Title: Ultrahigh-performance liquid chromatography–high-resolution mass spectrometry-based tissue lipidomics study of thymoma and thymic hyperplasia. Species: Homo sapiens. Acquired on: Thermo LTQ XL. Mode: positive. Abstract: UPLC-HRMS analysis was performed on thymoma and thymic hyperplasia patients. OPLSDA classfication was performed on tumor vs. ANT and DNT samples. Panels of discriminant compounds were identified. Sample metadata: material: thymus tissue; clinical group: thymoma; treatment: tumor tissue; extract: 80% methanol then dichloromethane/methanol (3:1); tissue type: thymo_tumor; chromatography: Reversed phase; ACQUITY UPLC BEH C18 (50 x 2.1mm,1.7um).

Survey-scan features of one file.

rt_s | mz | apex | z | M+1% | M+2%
53 | 1004.617 | 2.5e4 | - | - | -
53 | 508.338 | 1.6e4 | - | - | -
53 | 688.517 | 1.5e4 | - | - | -
53 | 548.299 | 1.4e4 | - | - | -
53 | 1028.617 | 1.3e4 | - | - | -
53 | 732.543 | 1.1e4 | - | - | -
53 | 315.425 | 7.0e3 | - | - | -
53 | 414.320 | 6.0e3 | - | - | -
53 | 372.366 | 4.9e3 | - | - | -
54 | 523.244 | 6.7e4 | 1 | 31 | -
54 | 814.616 | 6.0e4 | 1 | 49 | -
54 | 330.329 | 4.8e4 | - | - | -
54 | 644.491 | 2.5e4 | 1 | 29 | -
54 | 770.589 | 2.1e4 | - | - | -
54 | 840.631 | 2.1e4 | 1 | 48 | -
54 | 507.269 | 2.0e4 | - | - | -
54 | 558.377 | 1.8e4 | - | - | -
54 | 566.439 | 1.8e4 | - | - | -
54 | 198.710 | 1.5e4 | - | - | -
54 | 987.597 | 1.5e4 | - | - | -
54 | 762.452 | 8.3e3 | - | - | -
54 | 860.597 | 6.6e3 | - | - | -
54 | 196.906 | 5.8e3 | - | - | -
55 | 600.465 | 3.2e4 | 1 | 31 | -
55 | 400.341 | 3.1e4 | 1 | 25 | -
55 | 838.616 | 2.1e4 | 1 | 79 | -
55 | 666.396 | 1.5e4 | - | - | -
55 | 681.646 | 1.3e4 | - | - | -
55 | 320.258 | 1.2e4 | - | - | -
55 | 426.356 | 1.0e4 | - | - | -
55 | 528.321 | 9.8e3 | - | - | -
55 | 147.113 | 9.5e3 | - | - | -
55 | 997.620 | 9.4e3 | 1 | 52 | -
55 | 370.294 | 8.4e3 | - | - | -
55 | 466.290 | 8.2e3 | - | - | -
55 | 692.410 | 7.4e3 | - | - | -
55 | 718.427 | 6.8e3 | - | - | -
55 | 706.425 | 6.1e3 | - | - | -
55 | 303.231 | 5.9e3 | - | - | -
56 | 556.440 | 5.5e4 | 1 | 21 | -
